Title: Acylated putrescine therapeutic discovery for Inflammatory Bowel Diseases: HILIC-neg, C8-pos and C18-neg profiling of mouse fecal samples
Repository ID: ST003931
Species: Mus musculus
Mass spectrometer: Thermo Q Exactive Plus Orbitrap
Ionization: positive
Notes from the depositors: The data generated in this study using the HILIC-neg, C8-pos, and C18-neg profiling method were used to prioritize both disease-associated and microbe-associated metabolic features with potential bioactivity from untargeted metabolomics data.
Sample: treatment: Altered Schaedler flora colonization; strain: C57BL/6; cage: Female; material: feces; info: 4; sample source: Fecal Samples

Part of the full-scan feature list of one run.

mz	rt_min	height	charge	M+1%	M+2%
569.433	6.81	1.0e6	-	-	-
653.454	6.81	8.6e5	1	46	14
567.420	6.81	6.2e5	-	-	-
661.399	6.81	4.3e5	1	40	-
575.765	6.81	3.1e5	-	-	-
352.357	6.81	2.9e5	-	-	-
729.387	6.81	2.5e5	1	37	-
957.737	6.81	2.2e5	1	73	-
549.410	6.81	1.8e5	-	-	-
539.146	6.81	1.8e5	-	-	-
424.333	6.82	5.9e5	-	-	-
667.415	6.82	4.4e5	1	33	19
855.133	6.82	2.3e5	2	61	-
463.297	6.82	1.8e5	1	33	-
425.341	6.83	9.5e5	1	30	-
657.433	6.83	5.1e5	-	-	-
423.326	6.83	4.0e5	-	-	-
585.431	6.83	3.9e5	-	-	-
464.373	6.83	3.7e5	1	36	-
570.438	6.83	3.5e5	-	-	-
929.706	6.83	2.1e5	-	-	-
697.840	6.83	3.9e5	3	87	-
832.618	6.83	2.9e5	2	89	-
561.425	6.84	2.6e5	3	62	-
599.772	6.84	2.4e5	-	-	-
455.313	6.84	1.1e6	1	30	-
813.514	6.84	7.7e5	-	-	-
683.165	6.84	3.6e5	-	-	-
576.100	6.84	3.1e5	-	-	-
447.323	6.84	3.0e5	-	-	-
683.834	6.84	2.7e5	-	-	-
635.451	6.84	2.4e5	-	-	-
658.438	6.84	2.3e5	-	-	-
692.496	6.85	1.8e5	-	-	-
600.106	6.85	1.8e5	-	-	-
546.749	6.86	4.9e5	3	58	-
683.499	6.86	3.6e5	-	-	-
810.605	6.87	6.8e5	-	-	-
453.370	6.87	5.2e5	1	35	-
668.824	6.87	4.2e5	3	72	-
654.483	6.87	2.6e5	-	-	-
546.415	6.87	4.8e5	-	-	-
413.378	6.87	3.3e5	1	32	-
423.344	6.88	2.5e5	1	22	-
586.677	6.88	2.0e5	-	-	-
668.490	6.88	3.8e5	-	-	-
811.106	6.89	5.7e5	2	55	-
654.149	6.89	4.2e5	-	-	-
399.347	6.89	2.4e5	-	-	-
639.808	6.90	2.9e5	-	-	-
653.814	6.91	4.3e5	-	-	-
625.132	6.91	2.7e5	-	-	-
439.355	6.91	2.5e5	1	35	-
663.145	6.92	1.8e5	-	-	-
624.798	6.93	4.2e5	-	-	-
639.139	6.93	4.1e5	3	110	-
746.873	6.93	2.8e5	-	-	-
553.657	6.93	2.3e5	-	-	-
677.820	6.93	2.0e5	3	91	-
833.482	6.93	2.7e5	1	50	-
761.214	6.93	2.3e5	3	88	-
575.670	6.94	1.8e5	-	-	-
746.539	6.95	2.5e5	-	-	-
564.413	6.95	2.0e5	2	68	-
624.464	6.95	4.4e5	1	28	-
516.478	6.95	2.2e5	-	-	-
731.863	6.96	2.6e5	-	-	-
663.480	6.96	1.9e5	-	-	-
648.804	6.96	2.0e5	-	-	-
419.329	6.97	2.2e5	-	-	-
400.379	6.97	4.1e5	1	30	-
682.577	6.97	2.1e5	-	-	-
397.347	6.98	1.0e6	1	31	-
609.788	6.98	4.8e5	3	87	-
717.522	6.98	3.7e5	3	71	-
732.198	6.98	2.9e5	3	74	-
648.469	6.98	1.8e5	-	-	-
905.665	6.98	1.8e5	2	94	-
702.513	6.99	3.9e5	3	115	-
717.188	6.99	3.1e5	-	-	-
883.653	6.99	2.5e5	1	65	-
503.371	6.99	2.2e5	1	36	-
542.650	6.99	1.8e5	2	41	-
595.113	7.00	4.3e5	3	101	-
633.794	7.00	2.2e5	3	94	-
542.400	7.00	1.9e5	2	66	-
393.334	7.01	7.9e5	1	24	-
814.527	7.01	5.2e5	-	-	-
884.154	7.01	2.1e5	2	75	-
405.313	7.01	2.0e5	-	-	-
399.398	7.01	2.7e5	-	-	-
619.454	7.01	1.9e5	-	-	-
861.639	7.02	3.1e5	2	104	-
579.462	7.02	2.6e5	1	37	-
597.492	7.02	6.6e5	-	-	-
421.383	7.02	6.4e5	1	35	-
617.418	7.02	4.3e5	-	-	-
815.530	7.02	2.7e5	1	34	-
615.368	7.02	2.3e5	1	40	-
973.804	7.02	1.8e5	1	60	-
580.437	7.03	4.3e5	-	-	-
687.837	7.03	4.0e5	3	140	-
411.324	7.03	2.3e5	1	32	-
601.187	7.03	2.2e5	2	38	-
795.571	7.03	2.0e5	-	-	-
732.685	7.03	2.0e5	1	48	-
619.119	7.03	1.8e5	-	-	-
692.468	7.03	2.8e5	1	44	-
404.410	7.03	2.2e5	-	-	-
611.943	7.03	1.9e5	-	-	-
839.626	7.04	6.4e5	-	-	-
608.432	7.04	4.3e5	1	36	-
688.506	7.04	2.7e5	-	-	-
488.447	7.04	2.0e5	-	-	-
371.400	7.05	5.3e5	1	29	-
581.106	7.05	2.1e5	-	-	-
566.096	7.05	6.8e5	3	58	-
673.496	7.05	5.3e5	3	69	-
580.772	7.05	4.2e5	-	-	-
505.404	7.05	2.4e5	1	35	-
840.127	7.05	6.7e5	2	51	-
658.486	7.05	4.9e5	1	36	-
464.410	7.05	4.5e5	1	30	-
469.365	7.05	3.7e5	1	43	-
575.422	7.05	3.5e5	1	33	-
447.383	7.05	2.5e5	1	34	-
553.441	7.05	2.3e5	1	37	-
939.596	7.06	6.3e5	1	66	27
659.155	7.06	3.5e5	-	-	-
955.570	7.06	3.0e5	-	-	-
589.930	7.06	2.3e5	2	75	-
934.641	7.06	8.8e5	1	62	22
565.762	7.06	7.5e5	1	20	-
673.161	7.06	4.5e5	-	-	-
658.820	7.07	5.5e5	1	11	-
682.492	7.07	1.8e5	-	-	-
590.181	7.08	2.3e5	2	44	-
765.886	7.08	2.1e5	3	122	-
567.917	7.09	1.9e5	-	-	-
579.174	7.09	2.1e5	2	43	-
643.811	7.10	5.9e5	1	31	-
751.545	7.10	3.5e5	-	-	-
697.503	7.10	1.8e5	-	-	-
578.923	7.10	1.9e5	2	85	-
409.347	7.11	2.5e5	-	-	-
644.479	7.12	3.5e5	-	-	-
419.350	7.12	1.8e5	-	-	-
682.827	7.12	1.8e5	-	-	-
736.535	7.12	3.6e5	-	-	-
751.879	7.12	2.3e5	-	-	-
503.302	7.12	2.2e5	1	36	-
644.145	7.13	6.4e5	1	10	-
498.346	7.13	3.4e5	1	40	-
751.211	7.13	2.9e5	1	48	-
467.386	7.13	3.9e5	-	-	-
568.167	7.13	2.4e5	-	-	-
934.687	7.13	1.8e5	2	107	-
449.154	7.14	6.2e5	-	-	-
416.410	7.14	4.8e5	-	-	-
637.710	7.14	1.9e5	-	-	-
629.135	7.14	5.7e5	3	108	-
397.415	7.14	4.6e5	-	-	-
399.383	7.14	3.7e5	-	-	-
668.152	7.14	2.0e5	-	-	-
545.903	7.14	2.0e5	2	81	-
653.477	7.15	2.2e5	-	-	-
736.870	7.15	3.8e5	3	69	-
546.154	7.15	2.1e5	-	-	-
637.962	7.15	1.8e5	2	99	-
468.390	7.15	1.8e5	-	-	-
615.129	7.16	3.2e5	-	-	-
557.161	7.16	2.3e5	-	-	-
912.673	7.16	2.1e5	-	-	-
556.910	7.16	2.3e5	-	-	-
626.955	7.17	1.8e5	-	-	-
453.370	7.17	3.9e5	1	37	-
891.161	7.17	3.2e5	-	-	-
913.175	7.17	2.8e5	2	56	-
614.460	7.18	6.0e5	3	100	-
600.119	7.18	5.8e5	1	11	-
721.860	7.18	4.4e5	3	104	-
707.184	7.18	4.2e5	3	136	-
535.148	7.18	2.3e5	2	35	-
620.411	7.18	1.8e5	1	39	-
891.663	7.18	1.8e5	-	-	-
626.704	7.19	2.3e5	2	41	-
604.942	7.19	2.0e5	-	-	-
599.784	7.19	5.5e5	-	-	-
506.400	7.19	2.0e5	-	-	-
650.443	7.20	2.3e5	1	42	-
615.697	7.20	2.1e5	-	-	-
397.368	7.21	3.7e5	1	33	-
890.660	7.21	3.5e5	-	-	-
453.334	7.21	3.2e5	-	-	-
446.421	7.21	2.5e5	-	-	-
534.897	7.21	2.0e5	2	70	-
692.509	7.21	5.1e5	3	122	-
600.452	7.21	4.8e5	-	-	-
869.650	7.21	4.1e5	-	-	-
397.383	7.21	2.3e5	1	29	-
593.434	7.22	2.4e5	-	-	-
693.511	7.22	2.0e5	-	-	-
615.948	7.22	1.8e5	-	-	-
868.647	7.22	6.0e5	2	109	-
397.347	7.22	6.8e5	1	30	-
677.833	7.22	5.8e5	-	-	-
585.109	7.23	9.0e5	3	111	-
569.416	7.23	3.8e5	1	40	-
593.684	7.23	2.7e5	-	-	-
785.233	7.23	2.3e5	-	-	-
586.112	7.23	2.2e5	-	-	-
604.691	7.23	2.7e5	-	-	-
678.168	7.24	6.8e5	3	70	-
582.678	7.24	2.7e5	-	-	-
582.426	7.24	2.1e5	-	-	-
785.567	7.25	3.0e5	-	-	-
593.935	7.25	2.6e5	-	-	-
678.836	7.25	2.2e5	-	-	-
785.902	7.25	1.9e5	-	-	-
478.426	7.26	4.9e5	-	-	-
771.226	7.26	3.2e5	-	-	-
663.158	7.26	7.0e5	3	99	-
682.448	7.26	3.7e5	1	47	-
599.447	7.26	6.5e5	-	-	-
861.512	7.26	2.0e5	1	59	-
568.428	7.27	9.9e5	-	-	-
770.557	7.27	3.1e5	3	134	-
653.454	7.27	3.1e5	1	59	-
582.928	7.27	2.1e5	-	-	-
756.216	7.28	4.3e5	3	72	-
571.922	7.28	2.2e5	-	-	-
648.817	7.28	7.8e5	-	-	-
964.209	7.28	2.1e5	-	-	-
469.329	7.29	1.0e6	1	28	7
478.389	7.29	2.2e5	-	-	-
571.420	7.30	2.5e5	-	-	-
634.810	7.30	2.1e5	-	-	-
649.151	7.30	5.2e5	-	-	-
755.882	7.30	3.6e5	-	-	-
560.414	7.30	2.6e5	-	-	-
672.825	7.30	1.8e5	-	-	-
648.483	7.31	8.0e5	1	28	-
549.658	7.31	3.2e5	-	-	-
571.671	7.31	2.8e5	-	-	-
633.807	7.31	7.0e5	-	-	-
409.347	7.31	7.0e5	1	28	-
741.207	7.31	3.7e5	3	128	-
646.427	7.32	3.0e5	1	47	-
941.694	7.32	2.4e5	2	110	-
442.405	7.32	4.6e5	1	32	-
963.706	7.32	2.1e5	1	58	-
634.142	7.33	8.3e5	3	58	-
726.531	7.33	4.6e5	-	-	-
727.200	7.33	3.8e5	-	-	-
619.468	7.33	6.4e5	3	67	-
434.348	7.33	5.5e5	1	15	-
641.214	7.33	2.8e5	-	-	-
549.408	7.33	2.2e5	2	90	-
726.866	7.34	5.7e5	-	-	-
560.665	7.34	2.8e5	-	-	-
630.208	7.34	2.0e5	2	50	-
712.525	7.34	4.5e5	-	-	-
630.459	7.34	1.8e5	-	-	-
538.652	7.35	3.4e5	-	-	-
619.132	7.35	7.4e5	1	26	-
712.859	7.35	2.2e5	-	-	-
538.401	7.35	2.0e5	-	-	-
402.349	7.35	1.9e5	1	41	-
547.520	7.35	1.8e5	1	38	-
898.671	7.36	3.5e5	-	-	-
727.534	7.36	2.3e5	-	-	-
629.957	7.36	2.1e5	-	-	-
697.181	7.37	6.4e5	1	37	-
711.856	7.37	5.3e5	3	122	-
919.681	7.37	3.0e5	2	105	-
618.951	7.37	2.3e5	-	-	-
804.580	7.37	1.9e5	3	130	-
819.925	7.37	1.8e5	-	-	-
607.944	7.38	2.4e5	-	-	-
527.645	7.38	2.0e5	-	-	-
697.515	7.38	6.9e5	3	65	-
650.359	7.38	5.1e5	2	70	-
431.352	7.38	3.1e5	1	30	-
605.459	7.38	2.9e5	-	-	-
608.466	7.39	6.4e5	1	36	-
897.669	7.39	6.1e5	2	116	-
366.140	7.39	4.7e5	1	17	-
819.590	7.39	1.9e5	-	-	-
619.201	7.39	3.1e5	-	-	-
354.373	7.39	2.5e5	1	24	-
566.418	7.39	1.8e5	-	-	-
608.195	7.40	2.9e5	-	-	-
597.439	7.40	2.3e5	-	-	-
645.473	7.41	4.9e5	1	48	16
527.394	7.41	2.1e5	-	-	-
516.388	7.41	1.8e5	2	70	-
596.937	7.41	2.6e5	-	-	-
597.690	7.41	1.8e5	-	-	-
805.249	7.41	1.8e5	-	-	-
683.174	7.42	4.9e5	-	-	-
586.432	7.42	2.9e5	-	-	-
682.840	7.42	8.6e5	-	-	-
369.352	7.42	5.5e5	1	30	-
789.905	7.42	2.7e5	3	131	-
683.508	7.42	2.5e5	-	-	-
413.363	7.42	1.8e5	-	-	-
775.898	7.43	3.1e5	-	-	-
682.505	7.43	7.0e5	-	-	-
597.188	7.43	3.7e5	-	-	-
585.931	7.43	2.8e5	-	-	-
704.583	7.43	1.9e5	1	54	-
668.164	7.44	8.7e5	3	66	-
760.888	7.44	5.4e5	-	-	-
278.245	7.44	3.9e5	1	19	-
586.181	7.44	3.3e5	-	-	-
608.444	7.44	1.8e5	-	-	-
650.536	7.44	3.7e5	1	48	-
775.229	7.44	3.3e5	3	115	-
736.697	7.44	2.4e5	1	58	-
655.725	7.44	2.0e5	2	45	-
437.318	7.44	2.0e5	1	32	-
1015.243	7.44	1.8e5	-	-	-
516.638	7.44	1.8e5	-	-	-
797.717	7.44	1.8e5	1	57	-
430.404	7.45	4.6e5	1	29	-
761.223	7.45	3.5e5	-	-	-
667.830	7.45	8.2e5	-	-	-
631.493	7.45	3.0e5	-	-	-
655.975	7.45	2.2e5	-	-	-
634.427	7.46	2.8e5	1	44	-
839.530	7.46	2.4e5	1	54	-
821.519	7.46	1.8e5	-	-	-
653.154	7.46	8.3e5	3	100	-
1099.711	7.46	5.9e5	-	-	-
861.512	7.46	5.4e5	1	57	18
574.924	7.46	3.6e5	2	74	-
575.175	7.46	3.4e5	-	-	-
564.419	7.46	2.0e5	-	-	-
648.520	7.46	1.9e5	1	47	-
760.554	7.46	4.5e5	-	-	-
644.467	7.46	2.1e5	2	93	-
993.230	7.46	1.9e5	2	76	-
971.216	7.47	2.7e5	2	61	-
654.157	7.47	2.6e5	-	-	-
746.881	7.47	2.2e5	-	-	-
644.718	7.48	2.2e5	2	62	-
563.917	7.49	2.9e5	-	-	-
731.538	7.49	6.7e5	1	15	-
653.823	7.50	6.1e5	-	-	-
745.878	7.50	4.7e5	3	127	-
927.190	7.50	6.0e5	-	-	-
948.701	7.50	3.3e5	1	55	-
970.715	7.50	2.4e5	-	-	-
638.479	7.51	9.3e5	3	100	-
405.373	7.51	5.9e5	-	-	-
657.593	7.51	5.7e5	1	51	14
633.712	7.51	3.3e5	-	-	-
516.426	7.51	3.1e5	1	32	-
564.168	7.51	3.7e5	-	-	-
552.911	7.51	2.9e5	2	79	-
574.483	7.51	9.3e5	1	42	-
564.431	7.51	7.8e5	1	36	-
569.385	7.51	5.3e5	1	39	-
656.495	7.51	2.6e5	-	-	-
633.460	7.51	1.9e5	-	-	-
731.203	7.52	5.7e5	1	41	-
446.420	7.52	5.4e5	-	-	-
624.807	7.52	4.2e5	-	-	-
542.155	7.52	3.2e5	-	-	-
949.203	7.52	3.1e5	1	31	-
622.455	7.52	2.5e5	2	98	-
406.376	7.52	2.2e5	-	-	-
451.376	7.52	9.0e5	1	29	-
731.872	7.52	4.8e5	-	-	-
553.162	7.52	3.8e5	-	-	-
646.427	7.52	1.9e5	1	48	-
429.394	7.53	4.6e5	-	-	-
809.921	7.53	2.5e5	-	-	-
395.368	7.53	3.0e5	1	29	-
702.856	7.53	3.0e5	-	-	-
622.705	7.53	2.9e5	-	-	-
639.482	7.53	2.8e5	-	-	-
541.905	7.53	2.5e5	-	-	-
633.963	7.53	2.1e5	-	-	-
458.436	7.53	1.8e5	-	-	-
409.383	7.54	8.9e5	1	32	8
402.394	7.54	6.1e5	1	31	-
926.689	7.54	5.9e5	1	58	-
655.492	7.54	5.7e5	-	-	-
444.420	7.54	4.7e5	1	36	-
407.350	7.54	4.4e5	1	26	-
427.378	7.54	4.3e5	1	30	-
615.498	7.54	4.0e5	1	41	-
611.699	7.54	4.0e5	-	-	-
442.405	7.54	2.6e5	1	36	-
716.528	7.54	7.2e5	1	35	-
449.375	7.54	6.4e5	1	40	-
717.197	7.54	5.2e5	-	-	-
567.421	7.55	4.7e5	-	-	-
612.200	7.55	1.9e5	-	-	-
